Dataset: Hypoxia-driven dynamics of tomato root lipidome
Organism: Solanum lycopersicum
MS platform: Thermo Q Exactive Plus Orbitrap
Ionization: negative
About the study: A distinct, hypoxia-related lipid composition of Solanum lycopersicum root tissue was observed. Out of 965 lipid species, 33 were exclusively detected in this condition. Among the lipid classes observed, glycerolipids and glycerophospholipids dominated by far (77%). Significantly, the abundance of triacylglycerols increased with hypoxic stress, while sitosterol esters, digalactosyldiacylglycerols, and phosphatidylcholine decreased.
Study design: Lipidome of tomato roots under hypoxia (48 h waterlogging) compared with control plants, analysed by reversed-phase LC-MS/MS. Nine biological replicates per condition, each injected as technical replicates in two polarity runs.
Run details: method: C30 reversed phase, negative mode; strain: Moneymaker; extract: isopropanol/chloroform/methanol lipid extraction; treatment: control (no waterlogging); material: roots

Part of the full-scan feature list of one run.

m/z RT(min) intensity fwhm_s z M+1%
313.0788 23.18 6.2e4 10 - -
112.9908 23.23 7.0e4 30 - -
112.9806 23.26 2.5e5 22 - -
184.8890 23.26 1.1e5 21 - -
990.7519 23.26 7.1e4 10 1 51
146.9224 23.29 3.7e5 40 - -
180.9725 23.29 1.1e5 35 - -
989.7302 23.29 8.3e4 6 - -
158.8917 23.29 7.9e4 8 - -
416.2276 23.29 7.0e4 96 - -
113.0236 23.31 2.9e5 14 - -
127.0388 23.31 7.6e4 11 - -
206.8503 23.31 6.5e4 16 - -
219.8783 23.34 2.6e5 51 - -
221.8784 23.34 1.7e5 81 - -
201.8585 23.34 1.3e5 19 - -
112.9978 23.34 8.6e4 16 - -
112.9726 23.34 5.6e4 27 - -
190.8876 23.37 1.8e5 53 - -
826.6328 23.37 1.5e5 11 1 68
156.8939 23.37 1.4e5 273 - -
157.9000 23.37 1.4e5 21 - -
330.8572 23.37 1.4e5 18 - -
159.0392 23.37 1.3e5 21 - -
895.6667 23.37 1.0e5 8 1 49
116.9233 23.37 9.1e4 26 - -
338.8578 23.37 9.0e4 19 - -
212.8490 23.37 7.3e4 19 - -
100.9447 23.37 6.4e4 18 - -
288.8652 23.37 6.0e4 22 - -
164.8881 23.37 5.5e4 18 - -
113.0231 23.39 2.9e5 14 - -
159.8929 23.39 1.6e5 286 - -
218.8775 23.39 1.5e5 53 - -
160.8917 23.39 1.5e5 45 - -
900.7149 23.39 8.0e4 8 1 67
233.9304 23.39 6.0e4 27 - -
112.9462 23.42 2.1e5 26 - -
224.8799 23.42 1.6e5 78 - -
115.8798 23.42 1.3e5 14 - -
303.8987 23.42 1.2e5 21 1 23
144.9587 23.42 1.1e5 16 - -
158.9691 23.42 9.9e4 16 - -
116.8870 23.42 8.3e4 16 - -
158.8922 23.42 8.2e4 14 - -
260.8992 23.42 7.6e4 18 - -
196.8539 23.42 5.5e4 18 - -
117.9178 23.45 6.2e5 21 - -
222.8779 23.45 4.1e5 53 - -
220.8771 23.45 2.4e5 54 - -
136.8905 23.45 2.4e5 18 - -
336.8559 23.45 2.3e5 18 1 13
216.8792 23.45 2.1e5 51 - -
103.0387 23.45 1.9e5 528 - -
261.9143 23.45 1.4e5 62 - -
694.6363 23.45 1.3e5 10 1 50
187.8881 23.45 1.2e5 48 - -
134.9265 23.45 1.2e5 16 - -
335.8563 23.45 1.0e5 18 - -
115.9406 23.45 1.0e5 21 - -
274.8960 23.45 9.1e4 19 - -
198.8638 23.45 8.1e4 16 - -
712.6466 23.45 8.1e4 6 - -
186.8873 23.45 7.2e4 53 - -
192.8898 23.45 7.1e4 30 - -
119.0337 23.45 5.5e4 53 - -
259.9008 23.47 2.9e5 16 - -
199.8505 23.47 1.9e5 19 - -
112.9807 23.47 1.7e5 12 - -
333.8561 23.47 1.5e5 19 - -
158.9678 23.47 1.5e5 21 - -
334.8549 23.47 1.4e5 19 - -
256.9064 23.47 1.3e5 19 - -
930.7253 23.47 1.2e5 10 1 62
119.9230 23.47 1.2e5 19 - -
188.8871 23.47 1.1e5 53 - -
135.8937 23.47 1.1e5 16 - -
332.8554 23.47 8.6e4 19 - -
144.9283 23.47 7.6e4 24 - -
257.9085 23.47 6.8e4 30 - -
242.9057 23.47 6.6e4 19 - -
306.9066 23.47 5.7e4 22 - -
246.8237 23.47 5.3e4 16 - -
248.9604 23.50 1.1e5 50 - -
127.0388 23.50 9.2e4 15 - -
183.8971 23.50 7.3e4 55 - -
724.6467 23.53 4.3e5 8 1 55
838.6312 23.53 3.1e5 9 1 55
792.6337 23.53 8.6e4 10 - -
294.9505 23.53 7.3e4 19 - -
113.0240 23.58 6.3e4 5 - -
112.9976 23.64 7.2e4 3 - -
952.7382 23.66 6.2e4 9 1 64
883.6673 23.67 2.1e5 9 1 66
127.0388 23.68 7.4e4 7 - -
898.6998 23.71 1.2e5 8 1 74
117.9350 23.72 3.6e5 7 - -
113.9876 23.72 3.5e5 8 - -
975.5638 23.75 1.2e5 10 1 70
112.9801 23.75 1.2e5 6 - -
112.9977 23.75 6.7e4 8 - -
974.5639 23.75 6.2e4 8 - -
894.6213 23.75 5.8e4 10 1 73
383.2595 23.80 4.6e5 30 1 33
146.9224 23.80 4.0e5 31 - -
159.0389 23.80 7.5e4 10 - -
115.9594 23.80 6.9e4 10 - -
415.2242 23.83 1.9e5 30 - -
158.9689 23.83 8.6e4 28 - -
117.9177 23.86 5.3e5 10 - -
597.1890 23.86 2.8e5 26 1 42
643.1789 23.86 2.6e5 26 1 55
780.6341 23.86 2.0e5 8 1 47
353.2125 23.86 1.3e5 32 - -
128.9583 23.86 9.7e4 36 - -
206.8828 23.86 6.4e4 27 - -
158.8917 23.86 6.0e4 11 - -
112.9777 23.86 5.9e4 8 - -
288.8652 23.86 5.3e4 27 - -
100.9246 23.88 4.6e5 26 1 9
112.9884 23.88 2.4e5 33 - -
551.1990 23.88 2.2e5 22 1 30
134.9206 23.88 1.7e5 12 - -
483.1959 23.88 1.3e5 21 1 24
118.9315 23.88 1.2e5 26 - -
407.1689 23.88 1.2e5 24 - -
912.6707 23.88 1.0e5 8 1 74
144.9587 23.88 8.0e4 21 - -
130.9277 23.91 3.0e5 14 - -
145.9301 23.91 3.0e5 26 - -
113.0239 23.91 1.9e5 10 - -
128.9273 23.91 1.4e5 24 - -
158.9675 23.91 1.3e5 22 - -
115.9598 23.91 1.2e5 28 - -
159.0394 23.91 1.1e5 28 - -
101.9400 23.91 8.7e4 22 - -
189.8883 23.91 7.0e4 24 - -
144.9797 23.91 5.3e4 19 - -
189.9204 23.94 3.3e5 27 - -
112.9800 23.94 2.3e5 21 - -
119.9231 23.94 1.3e5 21 - -
187.8881 23.94 1.2e5 24 - -
116.9678 23.94 7.9e4 26 - -
173.9254 23.94 6.7e4 31 - -
116.9226 23.94 5.9e4 21 - -
792.6341 23.96 4.0e5 8 1 42
160.9174 23.96 3.2e5 24 - -
838.6238 23.96 3.1e5 10 1 65
159.8929 23.96 1.4e5 26 - -
160.9901 23.96 9.4e4 26 - -
158.9800 23.96 8.4e4 27 - -
438.2094 23.96 7.4e4 24 - -
338.8577 23.96 7.4e4 21 - -
158.8920 23.96 7.2e4 10 - -
192.8897 23.96 7.1e4 21 - -
871.6678 23.96 6.9e4 8 - -
341.2401 23.96 6.2e4 31 - -
209.8494 23.96 5.7e4 21 - -
117.9178 23.99 5.0e5 18 - -
213.9103 23.99 2.7e5 21 1 16
190.8877 23.99 1.7e5 22 - -
160.8917 23.99 1.5e5 24 - -
115.9236 23.99 1.4e5 26 - -
156.8939 23.99 1.3e5 26 - -
158.9814 23.99 1.2e5 27 - -
158.9096 23.99 1.0e5 27 - -
184.8891 23.99 9.5e4 24 - -
214.9088 23.99 9.5e4 18 - -
335.8562 23.99 8.9e4 19 - -
112.9977 23.99 8.6e4 18 - -
212.8491 23.99 6.6e4 21 - -
299.9193 23.99 6.6e4 25 - -
115.9251 23.99 5.7e4 19 - -
416.2276 23.99 5.6e4 22 - -
142.9279 24.02 4.6e5 26 - -
131.9144 24.02 2.4e5 26 - -
219.8783 24.02 2.2e5 24 - -
112.9454 24.02 2.2e5 26 - -
118.9352 24.02 2.0e5 24 - -
136.8905 24.02 1.9e5 21 - -
199.8505 24.02 1.6e5 21 - -
224.8799 24.02 1.5e5 22 - -
157.9000 24.02 1.5e5 22 - -
218.8776 24.02 1.3e5 22 - -
176.9125 24.02 1.0e5 24 - -
583.1365 24.02 8.7e4 18 1 41
294.9505 24.02 7.6e4 24 - -
260.8992 24.02 7.4e4 16 - -
144.9284 24.02 7.2e4 22 - -
134.9265 24.02 6.8e4 24 - -
677.5514 24.02 6.3e4 8 - -
198.8639 24.02 6.1e4 18 - -
139.0058 24.02 5.7e4 13 - -
101.9323 24.04 5.9e5 26 - -
114.9327 24.04 5.9e5 26 - -
222.8778 24.04 3.4e5 24 - -
437.2059 24.04 2.5e5 22 - -
220.8771 24.04 2.2e5 24 - -
259.9008 24.04 2.2e5 19 - -
216.8792 24.04 2.0e5 24 - -
160.9783 24.04 1.9e5 27 - -
336.8558 24.04 1.9e5 21 1 18
210.9160 24.04 1.5e5 21 - -
334.8549 24.04 1.4e5 21 - -
115.9151 24.04 1.3e5 27 - -
101.9227 24.04 1.3e5 26 - -
201.8585 24.04 1.2e5 21 - -
330.8570 24.04 1.1e5 21 - -
256.9064 24.04 1.1e5 21 - -
115.9228 24.04 9.2e4 24 - -
161.8930 24.04 9.1e4 26 - -
332.8553 24.04 8.4e4 21 - -
146.9380 24.04 7.8e4 24 - -
115.9406 24.04 7.7e4 24 - -
160.9345 24.04 7.4e4 21 - -
274.8960 24.04 7.2e4 19 - -
186.8873 24.04 7.2e4 21 - -
159.9818 24.04 6.9e4 21 - -
236.9300 24.04 6.7e4 25 - -
417.8762 24.04 5.8e4 18 - -
242.9058 24.04 5.5e4 13 - -
200.8583 24.07 5.1e5 21 - -
162.8925 24.07 1.9e5 24 - -
134.9206 24.07 1.8e5 14 - -
228.9055 24.07 1.7e5 83 - -
248.9604 24.07 1.7e5 22 - -
102.9305 24.07 1.5e5 21 - -
303.8986 24.07 1.1e5 19 1 33
333.8560 24.07 1.1e5 21 - -
188.8871 24.07 1.1e5 22 - -
180.8832 24.07 7.7e4 24 - -
332.8268 24.07 6.5e4 19 - -
319.8729 24.07 6.0e4 16 - -
257.9086 24.07 5.9e4 21 - -
280.8985 24.07 5.8e4 19 - -
144.8653 24.07 5.8e4 26 - -
100.9447 24.07 5.8e4 24 - -
322.7979 24.07 5.7e4 11 - -
882.6594 24.07 5.7e4 6 - -
144.9776 24.07 5.6e4 25 - -
158.9896 24.07 5.4e4 10 - -
134.8935 24.10 6.0e5 14 - -
112.9805 24.10 2.1e5 26 - -
341.8574 24.10 1.8e5 27 - -
135.8936 24.10 8.7e4 22 - -
164.8945 24.10 7.6e4 24 - -
271.0162 24.10 6.1e4 14 - -
883.6641 24.10 5.6e4 6 - -
342.8551 24.12 1.8e5 25 - -
182.9879 24.12 1.4e5 949 - -
221.8784 24.12 1.3e5 24 - -
127.0388 24.12 9.5e4 20 - -
307.9046 24.12 8.3e4 22 - -
290.8659 24.12 7.2e4 27 - -
158.8922 24.12 7.1e4 8 - -
107.9249 24.12 6.8e4 72 - -
239.0598 24.12 6.4e4 6 - -
251.8853 24.12 6.3e4 22 - -
814.6337 24.12 5.5e4 8 - -
928.7018 24.15 3.5e5 9 1 60
113.0229 24.15 2.8e5 19 - -
754.6572 24.15 2.0e5 8 1 60
340.8597 24.15 7.6e4 30 - -
313.0787 24.15 6.8e4 6 - -
868.6344 24.15 6.5e4 9 1 72
172.0971 24.15 6.0e4 153 - -
966.7528 24.15 5.6e4 8 1 62
193.0275 24.18 6.5e4 213 - -
131.0338 24.20 1.9e5 805 - -
112.9463 24.20 1.4e5 11 - -
912.7153 24.23 7.0e4 8 1 62
983.7328 24.27 1.1e5 7 1 59
840.6482 24.30 3.5e5 10 1 44
991.7459 24.34 1.5e5 7 1 50
726.6626 24.39 3.9e5 6 1 38
134.8934 24.39 3.7e5 5 - -
160.9901 24.39 9.2e4 24 - -
115.9145 24.39 7.0e4 12 - -
794.6503 24.39 6.6e4 7 - -
113.9249 24.42 6.2e5 8 - -
852.6486 24.42 3.0e5 8 1 58
644.1809 24.42 1.2e5 24 1 40
158.9090 24.42 8.3e4 23 - -
164.8945 24.42 7.7e4 24 - -
158.8918 24.42 6.7e4 10 - -
115.9228 24.42 6.3e4 27 - -
201.8585 24.42 6.2e4 23 - -
118.9229 24.44 6.3e5 11 - -
258.9009 24.44 4.7e5 23 - -
117.9178 24.44 3.9e5 26 - -
100.9246 24.44 3.4e5 24 1 12
222.8779 24.44 3.3e5 23 - -
219.8783 24.44 2.4e5 23 - -
145.9301 24.44 2.3e5 24 - -
112.9459 24.44 2.2e5 13 - -
160.9174 24.44 2.0e5 24 - -
220.8771 24.44 1.9e5 24 - -
162.8925 24.44 1.6e5 26 - -
118.9352 24.44 1.2e5 24 - -
218.8775 24.44 1.2e5 23 - -
336.8558 24.44 1.2e5 23 - -
160.8917 24.44 1.1e5 26 - -
259.9009 24.44 1.1e5 23 - -
115.9150 24.44 9.1e4 22 - -
128.9273 24.44 8.6e4 23 - -
127.0388 24.44 8.3e4 11 - -
199.8504 24.44 8.1e4 21 - -
299.9192 24.44 7.7e4 24 - -
343.8527 24.44 6.9e4 26 - -
256.9064 24.44 6.4e4 21 - -
115.9607 24.44 6.4e4 11 - -
338.8579 24.44 6.1e4 10 - -
196.8783 24.44 5.7e4 21 - -
189.8884 24.44 5.6e4 23 - -
101.9324 24.47 4.4e5 24 - -
113.0230 24.47 3.1e5 8 - -
200.8583 24.47 2.8e5 21 - -
112.9801 24.47 2.3e5 16 - -
236.0827 24.47 2.3e5 460 - -
216.8792 24.47 1.8e5 23 - -
190.8876 24.47 1.6e5 23 - -
221.8784 24.47 1.2e5 23 - -
156.8939 24.47 1.1e5 24 - -
187.8881 24.47 1.0e5 23 - -
333.8561 24.47 1.0e5 24 - -
184.8890 24.47 9.9e4 23 - -
188.8872 24.47 9.5e4 23 - -
334.8549 24.47 8.9e4 23 - -
159.0388 24.47 8.5e4 11 - -
115.9594 24.47 8.2e4 26 - -
911.6839 24.47 8.2e4 6 - -
335.8564 24.47 7.1e4 13 - -
186.8873 24.47 6.9e4 23 - -
173.9254 24.47 6.2e4 25 - -
236.9300 24.47 6.1e4 26 - -
136.8905 24.50 1.8e5 23 - -
738.6623 24.50 1.5e5 8 1 70
916.7021 24.50 1.3e5 10 1 54
115.9157 24.50 8.2e4 24 - -
209.8494 24.50 7.8e4 19 - -
180.8832 24.50 5.9e4 24 - -
134.8935 24.52 6.5e5 11 - -
224.8800 24.52 1.3e5 23 - -
212.8492 24.52 1.1e5 21 - -
159.0406 24.52 8.3e4 26 - -
210.8485 24.52 7.8e4 21 - -
124.9902 24.52 7.0e4 25 - -
135.8937 24.52 6.7e4 23 - -
206.8503 24.55 6.7e4 21 - -
415.2242 24.58 2.5e5 26 - -
793.6568 24.58 9.3e4 8 - -
643.1789 24.60 2.6e5 24 - -
157.9000 24.60 9.8e4 24 - -
193.0377 24.60 8.6e4 240 - -
161.8930 24.60 7.7e4 24 - -
158.8920 24.60 7.2e4 10 - -
115.9406 24.60 5.6e4 25 - -
383.2595 24.63 5.1e5 24 1 28
597.1890 24.63 2.9e5 13 1 38
551.1990 24.63 2.0e5 15 1 32
926.6863 24.63 1.3e5 8 1 64
407.1690 24.63 1.1e5 24 - -
101.9401 24.63 8.4e4 23 - -
112.9977 24.63 8.3e4 16 - -
885.6828 24.63 6.9e4 6 1 36
768.6725 24.63 6.8e4 6 - -
116.8859 24.63 5.6e4 22 - -
192.8898 24.63 5.4e4 24 - -
133.9224 24.66 4.9e5 24 1 12
437.2059 24.66 2.5e5 23 1 30
118.9255 24.66 2.3e5 11 - -
130.9278 24.66 2.2e5 21 - -
213.9103 24.66 1.9e5 23 - -
102.9305 24.66 1.1e5 24 - -
101.9227 24.66 9.8e4 24 - -
290.8658 24.66 8.0e4 24 - -
483.1958 24.66 7.4e4 23 1 41
583.1362 24.66 6.1e4 10 - -
114.9328 24.68 4.8e5 24 - -
134.8935 24.68 4.5e5 6 - -
142.9279 24.68 3.8e5 21 - -
189.9205 24.68 2.9e5 24 - -
113.0237 24.68 2.3e5 9 - -
137.0233 24.68 2.1e5 205 - -
131.9144 24.68 1.8e5 24 1 8
248.9605 24.68 1.5e5 10 - -
997.7484 24.68 1.3e5 6 1 67
726.6621 24.68 1.2e5 8 - -
115.9236 24.68 1.0e5 24 - -
158.9814 24.68 9.5e4 10 - -
330.8571 24.68 6.6e4 23 - -
144.9587 24.68 6.0e4 26 - -
170.8325 24.68 5.8e4 6 - -
251.8855 24.68 5.6e4 10 - -
116.9688 24.68 5.5e4 8 - -
845.6516 24.71 7.7e4 6 - -
738.6625 24.79 3.7e5 8 1 50
239.0596 24.80 8.5e4 6 - -
852.6393 24.80 6.6e4 10 1 72
313.0788 24.80 6.4e4 6 - -
